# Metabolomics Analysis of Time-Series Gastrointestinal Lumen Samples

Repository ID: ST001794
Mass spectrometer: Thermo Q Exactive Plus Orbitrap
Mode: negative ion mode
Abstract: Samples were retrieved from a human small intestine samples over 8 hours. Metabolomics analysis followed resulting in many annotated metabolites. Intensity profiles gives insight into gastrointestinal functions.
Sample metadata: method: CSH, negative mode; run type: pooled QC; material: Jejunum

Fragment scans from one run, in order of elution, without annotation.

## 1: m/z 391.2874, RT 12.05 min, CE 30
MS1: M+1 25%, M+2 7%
71.947 15
200.973 21
264.992 14
331.266 100

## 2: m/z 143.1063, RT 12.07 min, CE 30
96.380 5
96.562 5
143.106 100

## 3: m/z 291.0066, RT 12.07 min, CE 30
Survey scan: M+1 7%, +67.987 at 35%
127.000 100
141.015 50

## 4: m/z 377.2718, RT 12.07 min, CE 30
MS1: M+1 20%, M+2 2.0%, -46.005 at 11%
74.055 21
191.293 25
197.368 100
202.523 25
303.068 25

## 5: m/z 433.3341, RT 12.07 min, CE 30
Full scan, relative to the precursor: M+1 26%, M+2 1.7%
104.953 27
118.968 37
142.026 19
198.053 100
304.221 18
331.267 80

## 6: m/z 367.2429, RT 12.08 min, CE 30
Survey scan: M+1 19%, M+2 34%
174.992 18
200.203 13
202.986 100
217.002 76
267.178 13

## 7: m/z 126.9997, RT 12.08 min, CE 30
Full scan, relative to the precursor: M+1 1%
76.010 89
99.115 98
108.258 82
108.831 97
109.394 100
124.781 86

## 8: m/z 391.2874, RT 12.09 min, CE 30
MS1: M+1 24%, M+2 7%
71.939 20
198.932 59
277.164 20
331.266 100
355.711 25

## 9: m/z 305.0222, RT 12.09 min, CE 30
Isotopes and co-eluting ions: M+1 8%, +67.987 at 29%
141.015 100
141.051 5

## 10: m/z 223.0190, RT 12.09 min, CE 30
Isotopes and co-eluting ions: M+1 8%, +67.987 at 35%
141.015 100

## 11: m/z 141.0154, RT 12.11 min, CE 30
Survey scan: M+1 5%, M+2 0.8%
71.206 100
82.978 93
83.906 90
124.888 95

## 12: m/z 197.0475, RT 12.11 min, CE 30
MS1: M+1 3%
71.917 9
115.039 39
115.075 100
139.006 19
154.946 14
176.929 12
182.004 11
192.124 10
